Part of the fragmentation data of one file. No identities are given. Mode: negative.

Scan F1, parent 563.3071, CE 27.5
59.0125=159|71.0126=168|72.9917=58|75.0075=149|78.9578=29|85.0283=190|87.0074=64|89.0232=34|95.0126=35|96.9591=44|99.0076=83|113.0233=237|125.0959=28|127.1119=39|171.1016=54|201.1127=291|249.0618=42|267.0719=43|277.2184=36|295.2278=28|313.2385=248|563.3070=1000

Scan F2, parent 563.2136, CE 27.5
59.0125=65|85.0282=89|93.0334=115|124.0154=42|134.0367=62|135.0442=694|151.0391=84|179.0342=166|191.0555=1000|307.0828=43|308.0901=111|327.1597=83|352.0792=67|353.1393=49|371.1499=425|372.1527=42|563.2139=85

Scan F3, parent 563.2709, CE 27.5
59.0125=688|71.0126=522|73.0281=194|85.0282=81|87.0073=63|89.0232=1000|96.9589=196|98.9547=49|99.0075=242|101.0232=444|113.0236=108|114.9329=90|119.0336=60|125.0234=44|131.0341=171|149.0447=961|191.0553=227|221.0660=87|251.0764=98|311.0972=44|503.2492=101

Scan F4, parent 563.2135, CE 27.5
59.0125=136|85.0282=106|93.0334=105|124.0156=50|134.0363=43|135.0441=626|151.0392=88|173.0447=41|179.0341=152|191.0553=1000|308.0899=95|327.1593=84|352.0790=63|353.1393=59|371.1495=384|372.1537=48|563.2128=81

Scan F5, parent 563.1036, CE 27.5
59.0124=179|71.0127=125|85.0282=74|89.0231=104|96.9589=1000|98.9546=78|101.0230=64|191.0551=78|243.0290=112|255.0291=109|269.0446=77|271.0246=256|299.0194=407|300.0271=203|314.0433=299|315.0509=703|316.0539=53|473.1799=115|485.1831=139|503.1884=92|503.2523=60|519.1151=194

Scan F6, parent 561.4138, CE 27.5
269.2122=1000|270.2157=89|277.2173=69|289.1787=41|502.2938=59|561.4127=356

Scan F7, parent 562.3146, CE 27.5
78.9577=105|199.1333=248|347.2583=65|365.2694=1000|366.2728=100|562.3152=187

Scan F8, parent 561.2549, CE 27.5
59.0125=1000|71.0125=493|73.0282=165|85.0283=105|89.0231=697|96.9588=343|99.0075=185|101.0232=411|109.0648=58|113.0233=160|119.0340=60|131.0342=101|149.0445=559|161.0443=60|191.0554=121|197.1179=135|211.1333=67|253.0925=137|325.2019=255|399.1850=108|501.3071=114|519.3206=77

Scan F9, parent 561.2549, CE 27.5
59.0125=614|71.0126=393|73.0283=145|85.0282=90|89.0231=1000|96.9588=80|99.0073=254|101.0233=448|113.0233=79|131.0338=150|143.0341=59|149.0446=852|191.0552=180|221.0659=100|251.0753=49

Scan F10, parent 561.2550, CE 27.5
58.0044=50|59.0125=1000|71.0125=652|72.9919=87|73.0282=186|83.0123=48|85.0280=154|87.0075=93|89.0231=878|96.9589=959|99.0076=190|101.0232=488|113.0231=137|119.0338=88|131.0337=133|149.0080=55|149.0445=626|191.0555=242|221.0662=72|311.0990=49|399.0977=53|561.2540=144

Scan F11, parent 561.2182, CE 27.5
55.0175=42|59.0125=95|69.0332=1000|71.0125=50|97.0283=208|99.0075=275|141.0182=88|160.0395=148|185.0083=982|375.2021=139|397.0925=45|561.2206=84

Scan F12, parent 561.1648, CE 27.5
74.9897=1000|136.9904=863|399.1118=218|561.1663=68

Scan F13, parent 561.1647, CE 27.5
74.9897=873|136.9904=1000|399.1117=65

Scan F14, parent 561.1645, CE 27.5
59.0125=215|71.0125=96|73.0282=285|85.0282=51|87.0439=87|89.0232=53|96.9589=1000|101.0232=74|113.0234=60|561.1643=934

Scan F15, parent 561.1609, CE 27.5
59.0125=49|85.0282=89|87.0075=58|93.0333=222|96.9588=90|133.0284=111|135.0442=61|136.0156=41|151.0389=49|160.0156=76|161.0234=129|173.0446=80|177.0188=44|191.0554=1000|215.0556=42|351.0718=122|357.1341=53|369.0980=230

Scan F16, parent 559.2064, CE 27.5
59.0124=53|71.0125=97|78.9847=58|79.9561=89|80.9639=612|85.0282=31|87.0075=35|94.9796=150|96.9590=84|101.0232=28|106.9796=27|122.9747=33|125.0233=49|134.9748=53|148.9905=51|152.9853=58|164.9853=104|209.1180=32|225.0068=176|397.0921=53|527.1757=37|559.2067=1000

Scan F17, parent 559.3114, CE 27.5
59.0125=809|71.0125=338|73.0281=321|83.0125=90|85.0281=58|89.0231=130|101.0231=250|113.0232=93|119.0338=44|211.1695=47|559.3117=1000

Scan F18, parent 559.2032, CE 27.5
59.0125=709|61.9871=113|69.0333=1000|71.0125=449|72.9918=67|73.0281=142|85.0283=147|89.0231=214|96.9589=492|97.0283=261|99.0076=370|101.0232=244|113.0236=158|116.9273=98|119.0339=75|141.0178=76|185.0085=974|271.0246=167|299.0199=93|373.1864=150|397.0927=548|398.0956=79

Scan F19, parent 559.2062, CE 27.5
59.0125=34|71.0125=105|78.9845=55|79.9560=101|80.9639=667|85.0282=37|94.9796=161|101.0230=43|106.9796=34|122.9746=54|125.0235=46|134.9747=52|148.9903=55|152.9852=82|164.9853=135|182.9955=34|195.0500=41|209.1174=42|225.0069=244|295.1181=62|397.0914=41|559.2062=1000

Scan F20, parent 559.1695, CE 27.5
59.0125=249|71.0125=91|85.0283=43|96.9589=1000|101.0232=47|271.0246=47|397.0921=60

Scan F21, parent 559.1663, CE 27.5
59.0125=1000|71.0125=392|73.0282=314|83.0126=98|83.0488=46|85.0282=97|87.0074=42|89.0231=132|96.9589=267|101.0232=279|107.0490=42|113.0234=127|119.0341=68|151.0026=46|161.0443=74|263.0923=45|311.1125=93|397.0935=189|499.2917=86|523.3519=72

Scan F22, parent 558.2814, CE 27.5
78.9578=344|140.0108=73|167.0106=43|196.0373=147|279.2328=1000|280.2367=104|476.2784=608|477.2813=88

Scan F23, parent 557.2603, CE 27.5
59.0125=1000|71.0125=333|73.0282=217|83.0127=87|85.0283=81|87.0076=56|89.0230=88|96.9588=101|101.0233=274|113.0234=93|129.0549=79|161.0445=49|291.1967=151|513.2709=407|514.2738=68

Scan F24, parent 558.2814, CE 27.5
78.9577=138|196.0373=43|279.2327=1000|280.2361=75|476.2780=301

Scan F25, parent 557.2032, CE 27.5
59.0125=375|71.0125=80|73.0283=45|96.9589=95|101.0235=42|107.0491=91|111.0440=235|123.0442=44|133.0284=118|151.0391=236|163.0757=103|165.0551=98|173.1328=131|175.0392=164|193.0502=130|199.1118=55|217.1229=831|218.1267=42|261.1130=1000|262.1161=74

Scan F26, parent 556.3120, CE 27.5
59.0124=47|101.0234=42|253.0925=155|277.2172=1000|278.2205=98

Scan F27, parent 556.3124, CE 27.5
59.0125=44|253.0926=149|277.2171=1000|278.2205=90

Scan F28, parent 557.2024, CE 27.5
59.0125=79|106.0412=54|111.0440=256|123.0440=56|133.0284=181|151.0391=79|163.0753=84|165.0548=149|173.1326=147|175.0392=319|175.0754=76|193.0499=256|199.1121=42|217.1228=895|218.1259=54|261.1129=1000|262.1162=72

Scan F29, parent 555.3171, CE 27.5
59.0125=1000

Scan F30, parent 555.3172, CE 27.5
59.0125=1000|217.0022=62

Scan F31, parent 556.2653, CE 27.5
59.0125=74|78.9577=512|140.0110=48|152.9947=87|171.0052=53|196.0374=44|214.0479=40|277.2171=1000|278.2198=68|474.2624=534|475.2660=63

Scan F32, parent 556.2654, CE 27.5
59.0124=49|78.9577=423|140.0108=101|196.0373=200|277.2171=1000|278.2209=98|474.2624=755|475.2667=81

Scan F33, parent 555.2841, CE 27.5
71.0125=86|78.9845=75|79.9560=120|80.9639=855|85.0283=39|87.0075=38|94.9796=208|106.9795=46|122.9745=44|125.0232=38|134.9746=58|148.9903=72|152.9854=73|164.9853=144|225.0068=198|555.2838=1000

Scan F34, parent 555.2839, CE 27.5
71.0125=86|78.9846=81|79.9560=112|80.9639=798|85.0282=36|87.0073=34|94.9795=171|106.9797=42|122.9746=40|125.0231=35|134.9747=51|148.9904=75|152.9854=66|164.9854=143|225.0067=189|255.2325=36|299.0443=47|555.2838=1000

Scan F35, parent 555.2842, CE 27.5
71.0126=70|78.9847=56|79.9561=91|80.9639=690|85.0283=31|94.9796=155|106.9797=32|122.9746=30|125.0232=32|134.9748=54|148.9904=66|152.9852=55|164.9854=128|206.9964=28|225.0069=185|255.2332=28|555.2839=1000

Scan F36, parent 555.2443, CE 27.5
59.0125=50|135.0441=1000|136.0475=41|137.0234=64

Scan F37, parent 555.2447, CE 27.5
59.0125=1000|71.0125=301|73.0282=165|83.0129=43|85.0283=58|89.0234=131|96.9590=157|101.0232=228|113.0234=159|119.0337=56|161.0446=54|179.0553=45|285.0408=88|451.2321=87|511.2543=54

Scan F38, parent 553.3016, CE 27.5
59.0125=1000

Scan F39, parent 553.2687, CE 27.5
59.0125=78|71.0125=78|78.9577=77|78.9846=68|79.9561=100|80.9639=725|94.9795=161|101.0235=41|106.9795=38|122.9747=63|134.9748=53|148.9905=56|152.9851=83|164.9855=124|206.9963=32|225.0069=194|253.2169=184|254.2203=155|453.3369=34|478.2946=37|479.2963=145|553.2687=1000

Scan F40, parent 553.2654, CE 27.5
59.0125=1000|87.0074=92|112.9869=104|119.0491=146|149.0083=65|163.0392=118|203.0344=76|277.0352=94

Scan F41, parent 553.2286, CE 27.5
59.0125=1000|71.0125=199|72.9917=105|73.0282=104|79.9560=73|83.0126=53|85.0281=100|87.0075=98|89.0231=104|96.9588=540|101.0232=130|113.0232=90|135.0438=97|149.0079=84|163.0392=65|179.0338=58|261.1854=87|306.0765=81|389.1611=99|405.2288=71|423.2382=204|509.2386=385

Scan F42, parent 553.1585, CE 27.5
59.0125=50|96.9588=1000

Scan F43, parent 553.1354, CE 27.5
59.0125=92|61.9870=57|65.0020=98|83.0126=76|93.0333=114|96.9589=291|107.0128=139|119.0492=338|125.0234=310|137.0235=90|145.0287=126|151.0028=547|177.0189=64|178.9982=48|215.0709=48|259.0611=364|271.0612=1000|272.0646=68|281.0669=110|283.0608=63|287.0562=190|553.1356=110

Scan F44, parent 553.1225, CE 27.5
59.0125=242|71.0125=122|72.9918=57|79.9560=264|85.0282=48|87.0074=75|89.0232=67|95.9510=139|96.9588=1000|101.0232=78|149.0080=40|163.0393=40|389.1599=43|553.1224=707

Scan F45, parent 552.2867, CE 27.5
59.0126=87|78.9577=274|152.9949=49|168.0422=48|224.0687=130|253.2170=403|277.2172=1000|278.2205=87|478.2951=108|502.2941=718|503.2971=93

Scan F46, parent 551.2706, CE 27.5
59.0125=1000|71.0125=148|73.0281=60|83.0125=44|85.0281=77|89.0231=52|96.9588=557|101.0231=120|113.0232=66|177.0180=50|227.1291=45|465.2702=46|507.2805=823|508.2833=121

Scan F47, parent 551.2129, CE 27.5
59.0125=83|73.0281=44|83.0125=55|96.9588=81|119.0491=1000|139.1118=41|163.0391=617|183.1019=70|225.1126=89|243.1234=73|387.1661=73|551.2124=280

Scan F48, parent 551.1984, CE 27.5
59.0125=1000|71.0126=230|71.0627=72|73.0282=128|85.0284=64|87.0076=114|89.0231=148|96.9588=343|99.0073=67|101.0230=149|108.0202=68|113.0232=95|135.0439=71|152.0108=159|159.0655=78|225.1125=66|241.1446=70|243.1237=167|285.1350=144|303.1448=815|304.1480=69|519.1517=66

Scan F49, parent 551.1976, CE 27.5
57.0331=40|59.0125=581|71.0125=76|89.0232=58|96.9589=62|99.0438=99|101.0231=54|123.0804=45|125.0596=181|185.0808=147|193.0496=71|225.1128=90|243.1234=138|285.1344=125|303.1447=1000|304.1485=77|507.2088=64

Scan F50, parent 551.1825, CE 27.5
57.0332=90|59.0125=74|71.0125=64|85.0282=241|87.0074=76|89.0232=54|96.9592=100|115.0025=55|129.0182=154|133.0133=103|159.0288=40|208.8487=84|209.0660=1000|341.1086=50

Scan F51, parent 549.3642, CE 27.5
59.0125=1000|71.0125=141|85.0282=85|101.0232=83|113.0232=104|197.1539=53|345.3007=127|489.3429=578|490.3461=80|507.3531=204

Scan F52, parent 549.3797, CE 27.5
59.0125=1000|313.2381=96|489.3556=66

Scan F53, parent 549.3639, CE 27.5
59.0125=1000|71.0125=85|85.0282=46|101.0232=51|113.0233=47|345.3007=70|489.3432=249|507.3533=87

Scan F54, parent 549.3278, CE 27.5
59.0125=135|71.0126=46|89.0232=45|101.0232=51|127.1117=60|171.1019=70|201.1125=421|253.0924=235|277.2162=42|295.2267=44|313.2383=1000|314.2416=87

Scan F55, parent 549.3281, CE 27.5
59.0125=267|71.0127=53|89.0234=49|96.9591=47|99.0803=110|101.0232=56|129.0911=139|183.1384=297|253.0926=248|295.2289=83|313.2385=1000|314.2419=83

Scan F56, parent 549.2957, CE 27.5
96.9588=1000

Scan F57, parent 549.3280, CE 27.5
59.0125=158|71.0126=41|89.0232=48|101.0232=54|125.0961=40|127.1118=52|171.1019=72|201.1126=456|253.0927=229|277.2172=46|295.2281=42|313.2385=1000|314.2422=93

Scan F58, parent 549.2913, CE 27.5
57.0332=32|59.0125=461|71.0125=520|73.0282=177|83.0125=63|85.0282=195|89.0232=248|95.0126=35|96.9589=102|97.0282=31|99.0076=115|101.0232=288|113.0233=170|119.0339=41|125.0235=44|131.0340=37|149.0446=51|161.0446=141|191.0556=30|417.2492=246|418.2519=32|549.2916=1000

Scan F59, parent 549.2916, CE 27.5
59.0125=543|71.0125=651|73.0282=183|83.0125=83|85.0282=195|89.0231=478|96.9588=78|99.0075=159|101.0231=389|113.0232=150|119.0340=53|119.0491=78|125.0234=83|131.0339=67|149.0445=167|161.0445=133|163.0388=66|191.0554=58|233.0660=59|417.2489=360|505.2655=61|549.2911=1000

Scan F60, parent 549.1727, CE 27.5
59.0125=185|160.0395=166|188.0346=105|218.0454=138|255.0774=97|267.1136=146|281.0564=125|281.0923=88|293.0924=90|295.0723=138|300.0272=256|309.0881=152|311.1037=809|315.0987=132|327.0985=152|337.0831=365|355.0936=227|369.1089=1000|370.1122=91|387.1196=424|505.0994=156|549.1721=789

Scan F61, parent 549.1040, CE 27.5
121.0284=1000|165.0184=504|549.1036=243

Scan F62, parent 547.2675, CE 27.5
59.0125=1000|87.0073=103|96.9590=186|119.8487=94|125.0051=112|221.1194=126|233.1748=105|275.1992=169|298.1845=133

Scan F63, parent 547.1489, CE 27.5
59.0125=351|71.0125=122|73.0282=62|79.9560=44|85.0282=47|89.0230=72|96.9588=1000|101.0231=101|113.0231=62|547.1486=887

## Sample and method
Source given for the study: Taraxacum mongolicum
Instrument: Q Exactive
Study: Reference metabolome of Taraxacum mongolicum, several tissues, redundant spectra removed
